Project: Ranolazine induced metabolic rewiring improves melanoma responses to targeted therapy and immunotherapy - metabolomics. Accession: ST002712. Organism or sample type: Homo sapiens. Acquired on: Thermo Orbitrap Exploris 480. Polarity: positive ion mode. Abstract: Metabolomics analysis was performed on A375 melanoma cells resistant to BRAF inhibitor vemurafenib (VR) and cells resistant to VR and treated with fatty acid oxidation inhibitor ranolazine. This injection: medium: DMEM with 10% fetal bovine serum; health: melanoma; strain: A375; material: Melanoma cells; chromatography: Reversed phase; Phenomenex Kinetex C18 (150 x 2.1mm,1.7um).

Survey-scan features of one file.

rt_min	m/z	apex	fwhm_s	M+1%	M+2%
2.75	614.484	6.6e4	3	-	-
2.75	427.246	5.5e4	1	-	-
2.75	420.258	4.6e4	7	-	-
2.75	69.045	2.5e5	39	-	-
2.75	158.964	4.4e4	8	-	-
2.76	98.512	9.4e5	6	-	-
2.76	226.952	4.0e4	11	-	-
2.76	184.986	4.0e5	6	-	-
2.76	570.458	1.4e5	3	-	-
2.76	229.141	6.1e4	22	-	-
2.76	99.014	5.8e4	1	-	-
2.76	785.085	5.6e4	13	-	-
2.76	112.520	4.7e4	1	-	-
2.77	247.167	2.8e5	21	14	-
2.77	90.977	1.1e5	17	-	-
2.77	531.387	6.8e4	3	34	-
2.77	178.134	4.0e4	2	-	-
2.77	526.431	3.1e5	3	40	-
2.78	571.461	4.1e4	3	-	-
2.78	482.405	7.6e5	3	24	-
2.78	136.087	1.9e5	3	-	-
2.78	138.103	1.8e5	2	-	-
2.78	140.118	1.1e5	6	-	-
2.78	101.107	1.1e5	3	-	-
2.78	765.526	6.0e4	22	-	-
2.78	134.071	5.8e4	5	-	-
2.78	108.056	5.4e4	16	-	-
2.78	124.051	4.3e4	4	-	-
2.79	235.132	6.5e4	1	-	-
2.79	443.334	6.7e5	3	23	4
2.79	399.308	6.4e5	3	25	-
2.79	234.132	5.9e5	2	20	-
2.79	642.437	4.5e5	2	41	11
2.79	647.392	2.9e5	2	38	9
2.79	487.361	2.0e5	3	36	-
2.79	188.000	1.7e5	2	-	-
2.79	704.452	1.4e5	3	46	-
2.79	140.068	9.5e4	2	-	-
2.79	572.895	7.8e4	2	102	-
2.79	663.366	7.2e4	1	-	-
2.79	239.237	7.2e4	2	-	-
2.79	358.244	6.7e4	1	38	-
2.79	255.645	5.3e4	2	-	-
2.79	441.189	5.2e4	2	-	-
2.79	668.452	5.0e4	3	-	-
2.79	213.619	4.7e4	1	-	-
2.80	331.284	3.1e5	2	-	-
2.80	254.645	2.5e5	2	27	-
2.80	313.274	2.0e5	2	22	-
2.80	381.131	9.1e4	2	-	-
2.80	798.542	6.2e4	3	-	-
2.80	425.287	4.8e4	2	-	-
2.80	563.298	4.1e4	1	-	-
2.81	420.332	5.6e4	2	-	-
2.81	350.327	5.2e5	4	-	-
2.81	355.282	4.1e5	4	22	-
2.81	439.382	2.6e5	4	17	-
2.81	377.326	2.5e5	3	21	-
2.81	333.300	1.2e5	4	24	-
2.81	558.343	8.4e4	1	-	-
2.81	772.077	5.7e4	14	-	-
2.81	482.275	5.4e4	22	-	-
2.81	311.256	5.4e4	3	-	-
2.81	427.303	4.0e4	2	-	-
2.82	146.980	4.8e5	3	-	-
2.82	90.008	1.1e5	3	-	-
2.82	88.112	7.6e4	22	-	-
2.82	99.014	4.0e4	4	-	-
2.82	178.134	4.0e4	4	-	-
2.83	113.107	2.4e5	3	-	-
2.83	138.103	1.7e5	4	-	-
2.83	72.081	1.3e5	3	-	-
2.83	81.046	1.1e5	2	-	-
2.83	114.103	1.1e5	3	-	-
2.83	111.522	6.7e4	3	-	-
2.83	166.134	5.5e4	3	-	-
2.84	351.330	1.0e5	4	-	-
2.84	227.411	7.9e4	5	-	-
2.84	73.076	4.0e4	3	-	-
2.84	450.379	3.9e5	2	25	-
2.84	368.425	4.2e4	2	-	-
2.84	115.123	7.6e4	22	-	-
2.84	371.101	4.8e4	1	-	-
2.84	257.267	4.7e4	4	-	-
2.84	139.123	4.6e4	2	-	-
2.84	156.150	4.3e4	4	-	-
2.84	130.134	4.3e4	11	-	-
2.85	554.176	2.3e5	1	39	-
2.85	559.132	4.9e4	1	-	-
2.85	426.218	1.9e5	2	-	-
2.85	830.567	1.2e5	13	-	-
2.85	455.334	5.3e4	2	-	-
2.85	586.404	4.9e4	2	-	-
2.86	647.392	1.5e5	2	43	-
2.86	722.512	5.3e4	7	-	-
2.86	163.098	5.0e5	3	-	-
2.86	161.082	2.6e5	1	-	-
2.86	149.082	1.7e5	5	-	-
2.86	175.098	1.4e5	2	-	-
2.86	202.109	1.4e5	1	-	-
